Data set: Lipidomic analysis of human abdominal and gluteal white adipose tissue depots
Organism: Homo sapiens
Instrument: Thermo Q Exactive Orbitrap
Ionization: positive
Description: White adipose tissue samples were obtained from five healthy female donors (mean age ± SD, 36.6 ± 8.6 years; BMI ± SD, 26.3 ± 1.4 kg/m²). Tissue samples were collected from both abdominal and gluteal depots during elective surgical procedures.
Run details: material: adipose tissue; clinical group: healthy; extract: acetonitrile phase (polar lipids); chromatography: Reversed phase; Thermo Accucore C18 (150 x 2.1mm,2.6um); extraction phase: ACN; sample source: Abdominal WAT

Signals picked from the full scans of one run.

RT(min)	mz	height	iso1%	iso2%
0.23	351.2538	2.0e4	-	-
0.36	252.2040	2.2e4	-	-
0.36	655.5719	2.2e4	-	-
0.36	262.1656	1.9e4	-	-
0.40	318.1915	2.1e4	-	-
0.40	442.8284	1.9e4	-	-
0.45	492.8665	2.3e4	-	-
0.45	683.6027	1.9e4	-	-
0.45	515.8932	1.8e4	-	-
0.49	598.5059	2.0e4	-	-
0.54	475.3114	2.3e4	-	-
0.54	493.1233	2.3e4	-	-
0.54	402.9034	1.8e4	-	-
0.58	848.7713	2.1e4	-	-
0.58	446.8277	1.9e4	-	-
0.63	360.2750	2.1e4	-	-
0.63	272.2307	1.9e4	-	-
0.63	411.1729	1.8e4	-	-
0.76	564.3588	2.8e5	-	-
0.76	374.2542	2.5e5	-	-
0.76	327.2018	1.7e5	-	-
0.80	352.8979	4.7e5	-	-
0.80	328.2120	3.9e5	-	-
0.80	286.2014	3.8e5	-	-
0.80	294.9393	3.1e5	-	-
0.80	857.4650	3.1e5	-	-
0.80	474.3448	2.5e5	-	-
0.84	296.1860	4.7e5	-	-
0.84	611.3911	3.3e5	-	-
0.84	260.1860	2.9e5	-	-
0.84	429.2362	2.8e5	-	-
0.84	257.1367	2.3e5	-	-
0.84	284.2211	2.2e5	-	-
0.84	271.1531	1.3e5	-	-
0.84	388.2682	1.1e5	-	-
0.89	314.2329	4.6e5	-	-
0.89	358.2591	3.1e5	-	-
0.89	315.1787	3.0e5	-	-
0.89	261.2223	3.0e5	-	-
0.89	436.8714	8.4e4	-	-
0.93	266.1733	3.0e5	-	-
0.93	269.1751	1.8e5	-	-
0.93	253.1436	1.6e5	-	-
0.93	724.5119	1.6e5	-	-
0.93	326.2328	1.4e5	-	-
0.93	295.1527	1.2e5	-	-
0.93	430.8542	1.1e5	-	-
0.93	535.8231	1.1e5	-	-
0.98	520.8176	4.2e5	64	-
0.98	332.8720	3.4e5	73	-
0.98	491.7968	2.9e5	72	-
0.98	570.8256	2.7e5	-	-
0.98	280.1858	2.4e5	70	-
0.98	293.1732	1.9e5	-	-
0.98	868.5539	1.0e5	-	-
0.98	298.2014	9.8e4	-	-
0.98	309.5369	9.2e4	-	-
0.98	304.2486	8.3e4	-	-
1.02	286.2380	4.7e5	23	-
1.02	342.3004	3.2e5	-	-
1.02	298.2380	3.2e5	-	-
1.02	447.7888	1.9e5	-	-
1.02	263.1629	1.8e5	-	-
1.02	299.1839	1.5e5	-	-
1.02	377.2307	1.5e5	-	-
1.02	344.2431	1.4e5	-	-
1.02	425.2155	8.7e4	-	-
1.02	304.8959	8.6e4	-	-
1.02	284.1861	7.9e4	-	-
1.07	301.1647	4.8e5	-	-
1.07	505.3540	4.3e5	-	-
1.07	483.3415	4.2e5	-	-
1.07	256.8509	3.4e5	-	-
1.07	456.7941	2.9e5	86	-
1.07	277.1437	2.9e5	-	-
1.07	281.2112	2.8e5	-	-
1.07	316.2483	2.3e5	-	-
1.07	313.2377	2.2e5	-	-
1.07	272.2226	2.1e5	-	-
1.07	768.5377	2.1e5	73	-
1.07	446.2741	1.9e5	-	-
1.07	258.2066	1.8e5	-	-
1.07	362.8662	1.8e5	-	-
1.07	312.2535	1.7e5	-	-
1.07	342.2641	1.7e5	-	-
1.07	406.7866	1.7e5	-	-
1.07	271.1901	1.6e5	-	-
1.07	418.8807	1.1e5	-	-
1.07	335.2203	1.1e5	-	-
1.07	307.1894	1.1e5	-	-
1.07	453.3439	8.9e4	-	-
1.07	297.1690	8.8e4	-	-
1.11	439.3146	4.7e5	52	-
1.11	400.2486	4.0e5	-	-
1.11	860.5952	3.9e5	-	-
1.11	414.2852	3.5e5	-	-
1.11	311.1855	3.3e5	-	-
1.11	256.2636	2.8e5	-	-
1.11	295.5303	2.6e5	-	-
1.11	330.2642	2.5e5	-	-
1.11	386.2542	1.7e5	-	-
1.11	265.1802	1.7e5	-	-
1.11	341.2325	1.6e5	-	-
1.11	519.8280	1.3e5	-	-
1.11	372.2748	1.3e5	-	-
1.16	816.5691	4.8e5	46	-
1.16	259.1696	4.7e5	-	-
1.16	251.2008	3.6e5	-	-
1.16	341.1960	3.0e5	-	-
1.16	500.3088	2.7e5	-	-
1.16	285.2061	2.2e5	-	-
1.16	299.2220	2.1e5	-	-
1.16	362.2893	1.9e5	-	-
1.16	356.2796	1.8e5	-	-
1.16	281.1743	1.8e5	-	-
1.16	400.3066	1.5e5	-	-
1.16	267.2322	1.3e5	-	-
1.16	360.2747	1.2e5	-	-
1.16	302.2693	1.2e5	-	-
1.20	316.2849	3.7e5	-	-
1.20	279.1956	3.3e5	-	-
1.20	328.2485	2.1e5	-	-
1.20	376.2697	1.5e5	-	-
1.20	325.2374	1.3e5	-	-
1.20	356.2434	1.0e5	-	-
1.24	384.3112	2.8e5	-	-
1.24	303.2320	2.6e5	-	-
1.24	361.2348	2.3e5	-	-
1.24	263.2011	2.2e5	-	-
1.24	344.2800	2.1e5	-	-
1.24	370.2957	1.8e5	-	-
1.24	258.2794	1.8e5	-	-
1.24	339.2531	9.2e4	-	-
1.29	404.2200	4.9e5	-	-
1.29	286.3107	3.9e5	-	-
1.29	316.2655	3.5e5	-	-
1.29	324.2749	3.1e5	-	-
1.29	458.2501	1.8e5	-	-
1.29	270.3160	1.5e5	-	-
1.29	262.8884	1.3e5	-	-
1.29	375.7674	1.3e5	-	-
1.29	346.8806	1.1e5	-	-
1.29	436.2573	9.8e4	-	-
1.33	392.3529	2.7e5	-	-
1.33	271.1697	2.2e5	-	-
1.33	305.2100	1.7e5	-	-
1.33	341.2693	1.6e5	-	-
1.33	270.2433	6.9e4	-	-
1.33	275.2009	5.9e4	-	-
1.38	325.2012	4.4e5	-	-
1.38	253.1802	4.4e5	-	-
1.38	288.2902	3.9e5	-	-
1.38	283.2272	3.9e5	20	-
1.38	372.1365	3.9e5	-	-
1.38	328.2849	2.4e5	-	-
1.38	278.8938	1.9e5	-	-
1.38	343.1320	1.6e5	-	-
1.38	370.2593	1.5e5	-	-
1.38	323.2214	1.1e5	-	-
1.38	287.2007	1.0e5	-	-
1.38	251.1646	7.4e4	-	-
1.38	350.2692	6.1e4	-	-
1.38	267.1595	5.4e4	-	-
1.38	498.4007	5.1e4	-	-
1.38	463.0818	4.6e4	-	-
1.42	376.3065	3.9e5	20	-
1.42	382.3170	3.2e5	-	-
1.42	360.3114	3.1e5	-	-
1.42	332.2800	2.6e5	-	-
1.42	358.2957	1.5e5	-	-
1.42	277.2166	1.3e5	-	-
1.42	294.2428	1.3e5	-	-
1.42	307.2265	1.2e5	-	-
1.42	289.2167	1.0e5	-	-
1.42	352.2851	9.7e4	-	-
1.42	404.3378	8.5e4	-	-
1.47	309.2061	2.5e5	-	-
1.47	337.2362	1.8e5	-	-
1.47	294.8789	1.6e5	-	-
1.47	298.2463	1.0e5	-	-
1.47	278.2483	5.8e4	-	-
1.47	416.3015	5.6e4	-	-
1.47	369.2642	4.9e4	-	-
1.51	308.2225	4.8e5	-	-
1.51	315.1363	4.7e5	-	-
1.51	299.1622	3.9e5	-	-
1.51	309.2425	1.0e5	-	-
1.51	253.1440	6.2e4	-	-
1.51	282.9055	5.9e4	-	-
1.51	385.8735	4.3e4	-	-
1.56	291.1959	2.1e5	-	-
1.56	351.2533	1.5e5	-	-
1.56	339.2168	1.3e5	-	-
1.56	340.2850	8.2e4	-	-
1.56	344.3163	6.9e4	-	-
1.56	356.2896	6.0e4	-	-
1.56	384.2748	5.0e4	-	-
1.56	400.3426	4.6e4	-	-
1.60	286.2745	8.8e4	-	-
1.60	652.4128	4.2e4	-	-
1.65	265.2167	2.7e5	-	-
1.65	293.1752	2.3e5	-	-
1.65	319.2256	1.3e5	-	-
1.65	268.1993	9.5e4	-	-
1.65	327.2167	5.4e4	-	-
1.65	385.8127	4.1e4	-	-
1.69	616.1778	4.2e5	39	-
1.69	357.1476	3.3e5	21	-
1.69	310.2359	3.2e5	-	-
1.69	256.3003	2.1e5	-	-
1.69	353.2692	1.8e5	-	-
1.69	398.3272	1.3e5	-	-
1.69	648.3866	1.2e5	-	-
1.69	477.0971	1.1e5	-	-
1.69	498.8425	5.9e4	-	-
1.69	261.2218	5.6e4	-	-
1.69	493.1231	5.5e4	-	-
1.69	415.1066	4.8e4	-	-
1.69	371.2800	4.3e4	-	-
1.69	505.8561	4.0e4	-	-
1.69	601.5246	3.9e4	-	-
1.74	311.2584	1.3e5	-	-
1.74	425.1353	1.2e5	-	-
1.74	499.0796	7.0e4	-	-
1.74	442.1255	5.4e4	-	-
1.74	435.8709	3.7e4	-	-
1.78	323.2582	6.5e4	-	-
1.82	320.2565	2.0e5	-	-
1.82	324.2537	1.1e5	-	-
1.82	616.4638	9.3e4	-	-
1.82	572.4367	9.2e4	-	-
1.82	564.3603	4.7e4	-	-
1.87	312.2305	4.3e5	-	-
1.87	460.2946	4.2e5	-	-
1.87	504.3211	4.1e5	-	-
1.87	512.4168	3.9e5	35	-
1.87	592.3738	2.9e5	-	-
1.87	314.3422	2.9e5	-	-
1.87	336.3113	2.8e5	-	-
1.87	296.2590	2.6e5	-	-
1.87	280.2640	2.1e5	-	-
1.87	319.2847	1.7e5	-	-
1.87	350.8930	1.3e5	-	-
1.87	528.4113	1.2e5	-	-
1.87	363.3110	1.1e5	-	-
1.87	425.3672	8.7e4	-	-
1.87	368.8228	7.6e4	-	-
1.87	532.3856	7.4e4	-	-
1.87	337.2742	6.4e4	-	-
1.87	319.8801	4.3e4	-	-
1.87	404.8200	4.2e4	-	-
1.91	548.3475	3.8e5	-	-
1.91	255.2323	3.0e5	-	-
1.91	281.1736	2.1e5	-	-
1.91	793.5405	2.0e5	-	-
1.91	415.3902	1.6e5	-	-
1.91	305.2475	6.7e4	-	-
1.91	369.3006	6.1e4	-	-
1.91	272.9449	4.3e4	-	-
1.96	771.5275	3.3e5	-	-
1.96	535.0388	2.6e5	-	-
1.96	484.3854	1.5e5	-	-
1.96	444.3328	1.4e5	-	-
1.96	333.2407	5.6e4	-	-
1.96	328.2571	4.9e4	-	-
2.00	505.6881	3.8e5	-	-
2.00	491.3473	2.8e5	-	-
2.00	370.2957	1.6e5	-	-
2.00	440.3595	1.1e5	-	-
2.00	356.3165	1.1e5	-	-
2.00	486.8685	7.0e4	-	-
2.00	366.3011	6.5e4	-	-
2.04	396.3329	1.3e5	-	-
2.04	386.3272	8.9e4	-	-
2.04	507.1389	4.9e4	-	-
2.04	349.2956	4.5e4	-	-
2.09	414.1837	2.5e5	-	-
2.09	352.3064	1.6e5	-	-
2.09	335.2796	1.1e5	-	-
2.09	468.3095	1.1e5	-	-
2.09	491.1130	9.0e4	-	-
2.09	316.3216	8.7e4	-	-
2.09	370.1292	6.6e4	-	-
2.09	366.3221	5.7e4	-	-
2.13	766.5330	1.2e5	-	-
2.13	370.3323	9.5e4	-	-
2.13	439.1512	9.3e4	-	-
2.18	305.2692	4.8e5	-	-
2.18	308.2801	4.2e5	-	-
2.18	722.5065	3.7e5	45	-
2.18	371.1634	3.3e5	20	-
2.18	322.2957	2.7e5	-	-
2.18	396.2753	1.2e5	-	-
2.18	513.0954	6.9e4	-	-
2.18	456.1413	5.0e4	-	-
2.18	646.4550	4.3e4	-	-
2.22	783.4067	4.3e5	-	-
2.22	288.2539	3.4e5	-	-
2.22	494.3255	3.3e5	27	-
2.22	542.4271	8.1e4	-	-
2.22	284.9085	3.7e4	-	-
2.27	498.4012	1.0e5	-	-
2.27	291.2317	6.6e4	-	-
2.27	580.9184	6.2e4	-	-
2.27	271.1909	6.0e4	-	-
2.27	420.8248	4.8e4	-	-
2.31	269.2480	2.1e5	-	-
2.31	852.5703	1.9e5	-	-
2.31	636.3857	1.5e5	-	-
2.31	305.9126	1.3e5	-	-
2.31	602.4284	7.6e4	-	-
2.31	564.3600	3.8e4	-	-
2.35	808.5433	3.5e5	-	-
2.35	767.4116	2.6e5	44	-
2.35	790.4866	1.2e5	47	-
2.35	454.3751	8.7e4	-	-
2.35	314.3059	5.9e4	-	-
2.35	446.3488	5.0e4	-	-
2.35	904.6222	4.1e4	-	-
2.35	518.4064	3.6e4	-	-
2.40	728.4497	3.6e5	-	-
2.40	762.4550	3.5e5	43	-
2.40	372.3480	1.3e5	-	-
2.40	410.3484	1.1e5	-	-
2.44	732.5484	4.4e5	-	-
2.44	764.5168	3.5e5	-	-
2.44	287.2223	2.1e5	-	-
2.44	332.2801	1.2e5	-	-
2.44	325.2740	9.6e4	-	-
2.44	400.3429	6.2e4	-	-
2.44	558.9053	6.0e4	-	-
2.44	295.8840	3.9e4	-	-
2.49	281.2957	4.8e5	-	-
2.49	320.2566	3.7e5	-	-
2.49	280.2640	3.6e5	-	-
2.49	720.4905	3.1e5	-	-
2.49	343.3325	3.0e5	-	-
2.49	298.2746	2.9e5	-	-
2.49	282.2797	1.0e5	-	-
2.49	263.2373	9.7e4	-	-
2.49	542.3229	8.7e4	-	-
2.49	323.2222	6.1e4	-	-
2.49	280.8907	5.9e4	-	-
2.49	287.2421	4.1e4	-	-
2.53	441.3319	4.8e5	43	-
2.53	864.6269	2.1e5	-	-
2.53	486.3798	1.6e5	-	-
2.53	324.2901	1.2e5	-	-
2.53	293.2480	8.2e4	-	-
2.53	580.4164	8.0e4	-	-
2.53	381.3411	7.1e4	-	-
2.58	820.6006	3.3e5	43	-
2.58	374.3632	3.0e5	-	-
2.58	397.2956	3.0e5	-	-
2.58	419.3171	2.9e5	42	-
2.58	676.4643	2.2e5	-	-
2.58	339.2898	1.3e5	-	-
2.58	536.3907	1.2e5	-	-
2.58	271.1544	6.3e4	-	-
2.58	861.5994	4.2e4	-	-
2.62	336.3112	3.6e5	18	-
2.62	319.2848	2.8e5	-	-
2.62	438.3223	2.7e5	-	-
2.62	442.3536	1.6e5	-	-
2.62	632.4373	1.4e5	-	-
2.62	414.8683	8.1e4	-	-
2.62	453.1670	4.9e4	-	-
2.62	261.1120	4.8e4	-	-
2.62	601.5242	4.8e4	-	-
2.66	374.3442	3.3e5	-	-
2.66	334.3112	2.0e5	-	-
2.66	514.3771	1.5e5	44	-
2.66	492.3650	1.4e5	66	-
2.66	374.3037	1.3e5	-	-
2.66	307.1906	8.6e4	-	-
2.66	285.2429	8.2e4	-	-
2.66	645.9689	4.7e4	-	-
2.71	375.2511	3.2e5	-	-
2.71	316.2852	1.7e5	-	-
2.71	384.3113	1.5e5	-	-
2.71	385.1788	1.5e5	-	-
2.71	613.4265	9.8e4	-	-
2.71	297.2067	7.2e4	-	-
2.71	358.1511	4.6e4	-	-
2.71	505.1285	4.6e4	-	-
2.75	470.3515	2.0e5	57	-
2.75	331.2248	2.0e5	-	-
2.75	311.2950	1.5e5	-	-
2.75	326.2694	1.3e5	-	-
2.75	588.4112	1.2e5	-	-
2.75	514.4247	9.5e4	-	-
2.75	511.3044	8.2e4	-	-
2.75	560.4168	7.4e4	-	-
2.75	320.3163	5.6e4	-	-
2.75	482.8563	5.2e4	-	-
2.80	253.1803	2.8e5	-	-
2.80	443.4216	2.5e5	-	-
2.80	356.3529	2.4e5	-	-
2.80	448.3387	2.1e5	51	-
2.80	283.2637	2.1e5	-	-
